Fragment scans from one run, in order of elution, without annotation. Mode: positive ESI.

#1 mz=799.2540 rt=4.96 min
++++ (over 50%): [355.096; 641.230; 642.233]
+++ (20 to 50%): [299.138; 337.084; 343.103]
++ (5 to 20%): [344.099; 356.098; 361.109; 473.330; 522.990; 539.532; 578.995; 589.310; 623.212; 623.721; 624.208; 643.235]

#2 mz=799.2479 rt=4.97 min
++++ (over 50%): [355.097; 641.230]
+++ (20 to 50%): [642.233]
++ (5 to 20%): [299.140; 329.127; 331.106; 337.084; 343.095; 356.097; 450.160; 513.541; 538.539; 623.222; 624.213; 643.227; 644.234; 665.237]
+ (up to 5%): [361.101]

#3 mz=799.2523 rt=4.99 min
++++ (over 50%): [355.098; 641.226; 642.237]
++ (5 to 20%): [299.143; 314.093; 329.116; 337.082; 344.104; 356.103; 359.095; 361.103; 373.110; 378.116; 459.089; 538.519; 582.549; 623.236; 710.408]

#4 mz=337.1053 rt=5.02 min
++++ (over 50%): [337.106]
++ (5 to 20%): [97.048; 170.995; 223.136; 249.867; 259.110; 263.144; 275.010; 291.937; 309.112; 317.199; 328.091; 335.191]
+ (up to 5%): [134.914; 149.060; 308.930; 326.987; 335.231]

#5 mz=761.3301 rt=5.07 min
++++ (over 50%): [299.139; 475.171]
+++ (20 to 50%): [476.174]
++ (5 to 20%): [241.134; 300.144]
+ (up to 5%): [271.144]

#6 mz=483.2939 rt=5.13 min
++++ (over 50%): [162.112]
++ (5 to 20%): [85.025; 106.047; 135.118; 142.059; 173.088; 193.181; 240.146; 299.141; 307.259; 308.064; 374.175; 399.047; 416.018; 426.194; 466.261; 468.284; 468.541]

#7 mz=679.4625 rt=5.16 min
++++ (over 50%): [679.463]
+ (up to 5%): [110.076; 136.921; 225.166; 254.037; 267.018; 300.143; 327.720; 361.115; 453.076; 464.151; 473.777; 496.985; 500.470; 528.695; 597.165; 668.032; 676.564]

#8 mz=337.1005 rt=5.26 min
++++ (over 50%): [337.103]
++ (5 to 20%): [82.063; 103.032; 125.117; 136.993; 139.018; 148.900; 161.119; 174.987; 175.134; 193.015; 220.028; 257.085; 277.140; 277.879; 313.203; 332.236; 335.223]

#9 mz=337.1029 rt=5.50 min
++++ (over 50%): [337.106]
++ (5 to 20%): [166.071; 184.069; 195.131; 215.116; 233.884; 237.106; 329.090; 335.210]
+ (up to 5%): [84.956; 151.071; 186.919; 188.996; 259.066; 279.230; 282.839; 305.208; 309.022]

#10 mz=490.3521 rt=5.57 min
++++ (over 50%): [490.354]
++ (5 to 20%): [85.028; 162.114; 185.098; 245.079; 295.867; 299.138; 355.102; 383.157; 401.171; 419.170; 424.123; 437.189; 442.178; 449.736; 460.204; 478.562; 487.308]

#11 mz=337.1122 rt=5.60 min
++++ (over 50%): [122.034; 165.080; 195.124; 225.129; 243.143; 271.044; 273.705; 308.870; 331.224]
+++ (20 to 50%): [156.093; 170.050; 220.996; 252.945; 267.009; 270.859; 287.121; 287.842; 332.218]

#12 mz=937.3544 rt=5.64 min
++++ (over 50%): [299.139; 475.176]
+++ (20 to 50%): [300.144; 476.176]
++ (5 to 20%): [153.164; 297.129; 340.420; 397.105; 548.217; 551.005; 560.276; 583.253; 717.460; 759.317; 761.297; 762.293; 791.053; 935.314]

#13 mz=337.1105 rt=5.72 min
++++ (over 50%): [129.099; 154.967; 157.028; 181.043; 204.947; 230.152; 237.031; 264.023; 298.959; 328.156; 330.913; 335.214]
+++ (20 to 50%): [192.983; 200.857; 235.136; 277.123; 285.026; 309.297]

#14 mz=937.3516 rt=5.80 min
++++ (over 50%): [299.140; 475.172]
++ (5 to 20%): [199.125; 339.090; 452.206; 457.174; 584.272; 619.053; 623.312; 647.744; 671.356; 720.100; 761.292; 790.710; 889.033; 905.107; 935.270; 935.317]

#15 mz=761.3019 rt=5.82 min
++++ (over 50%): [299.141]
+++ (20 to 50%): [184.073; 475.165; 476.175]
++ (5 to 20%): [156.064; 227.114; 240.104; 242.147; 267.983; 297.121; 300.141; 476.414; 560.008; 583.263; 584.264; 617.459; 759.297; 761.303]

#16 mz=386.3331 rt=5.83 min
++++ (over 50%): [85.026; 99.086; 149.134; 189.164; 203.181; 297.937; 303.321; 362.026; 367.332]
+++ (20 to 50%): [95.086; 109.098; 133.102; 135.118; 144.090; 154.947; 184.070; 236.923; 341.009]

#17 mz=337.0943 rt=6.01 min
++++ (over 50%): [140.106; 159.061; 172.957; 183.829; 187.050; 213.987; 258.125; 279.019; 317.173; 324.108]
+++ (20 to 50%): [160.008; 248.904; 303.222; 304.130; 307.001; 331.950]

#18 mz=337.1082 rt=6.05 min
++++ (over 50%): [337.104]
++ (5 to 20%): [105.034; 120.058; 121.103; 130.065; 140.988; 242.957; 289.224; 313.211; 335.125]
+ (up to 5%): [184.047; 213.108; 226.969; 277.018; 331.950; 335.175]

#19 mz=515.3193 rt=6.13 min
++++ (over 50%): [515.317]
+++ (20 to 50%): [459.247]
++ (5 to 20%): [104.108; 146.978; 296.127; 313.276; 478.315]
+ (up to 5%): [136.010; 154.023; 173.012; 177.001; 215.031; 336.888; 385.202; 396.235; 458.931; 460.255; 475.228]

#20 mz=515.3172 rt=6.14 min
++++ (over 50%): [515.318]
+++ (20 to 50%): [104.107; 459.250]
++ (5 to 20%): [126.133; 146.981; 230.985; 277.158; 313.276; 460.255]
+ (up to 5%): [118.922; 139.960; 179.030; 205.045; 228.977; 270.936; 411.790; 415.217; 485.762]

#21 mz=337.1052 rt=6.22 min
++++ (over 50%): [337.104]
++ (5 to 20%): [95.085; 168.143; 252.098; 335.226]
+ (up to 5%): [84.961; 102.964; 115.036; 165.054; 165.090; 184.073; 203.948; 236.236; 267.892; 325.131]

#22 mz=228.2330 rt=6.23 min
++++ (over 50%): [228.235]
++ (5 to 20%): [82.023; 89.079; 134.036; 158.189; 158.963; 171.033; 174.085; 181.947; 193.157; 205.976]
+ (up to 5%): [107.969; 207.023]

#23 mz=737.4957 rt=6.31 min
++++ (over 50%): [737.503]
+++ (20 to 50%): [184.077; 735.440]
++ (5 to 20%): [89.059; 136.071; 138.055; 181.031; 258.871; 345.241; 349.007; 378.878; 388.994; 459.253; 467.388; 527.353; 530.685; 645.526; 735.353]

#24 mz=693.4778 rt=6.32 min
++++ (over 50%): [693.475]
++ (5 to 20%): [81.071; 189.005; 217.025; 313.296; 355.097; 355.191; 357.233; 424.901; 446.886; 481.216; 571.683; 619.958; 655.477; 662.457; 691.162]
+ (up to 5%): [353.096; 476.266]

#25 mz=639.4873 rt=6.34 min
++++ (over 50%): [339.221; 639.486]
+++ (20 to 50%): [357.230; 358.234; 375.240]
++ (5 to 20%): [165.089; 213.122; 321.210; 322.211; 340.228; 356.223; 376.244; 377.232; 441.051; 445.431; 464.773; 541.366; 637.333]

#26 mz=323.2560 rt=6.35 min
++++ (over 50%): [323.253]
+++ (20 to 50%): [283.272]
++ (5 to 20%): [97.059; 117.068; 155.173; 157.122; 163.148; 196.957; 199.111; 222.246; 235.011; 241.255; 244.158; 265.255; 266.253; 283.142; 307.000; 321.235]

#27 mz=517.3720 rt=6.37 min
++++ (over 50%): [517.370]
++ (5 to 20%): [184.075]
+ (up to 5%): [86.086; 125.004; 135.091; 177.017; 219.017; 227.017; 262.181; 323.107; 326.087; 370.813; 408.311; 428.721; 503.548; 510.700; 514.078; 515.330]

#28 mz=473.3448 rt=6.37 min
++++ (over 50%): [473.347]
++ (5 to 20%): [117.095; 133.099; 438.061]
+ (up to 5%): [138.109; 159.001; 298.835; 311.982; 329.044; 350.941; 367.262; 391.262; 394.484; 421.685; 457.981; 470.222; 470.304]

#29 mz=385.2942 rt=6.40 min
++++ (over 50%): [385.291]
++ (5 to 20%): [107.967; 113.057; 187.143; 256.849; 260.036; 274.910; 282.328; 309.070; 320.317; 324.934; 341.183; 344.070; 348.340; 365.160; 382.144; 383.144; 383.258]

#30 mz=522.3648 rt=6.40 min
++++ (over 50%): [184.074]
+++ (20 to 50%): [104.107]
++ (5 to 20%): [81.073; 100.074; 124.998; 185.085; 339.279; 341.305; 369.116; 375.681; 421.272; 433.238; 520.342; 520.376]
+ (up to 5%): [86.089; 252.090; 438.983; 503.330]

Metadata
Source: Homo sapiens
MS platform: impact
Sample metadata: time: day 6; extract: ethanol-water (9:1); method: C18 reverse phase, ESI positive, Maxis Impact HD; material: feces; clinical group: healthy
Project: Malawi Legume Study
MassIVE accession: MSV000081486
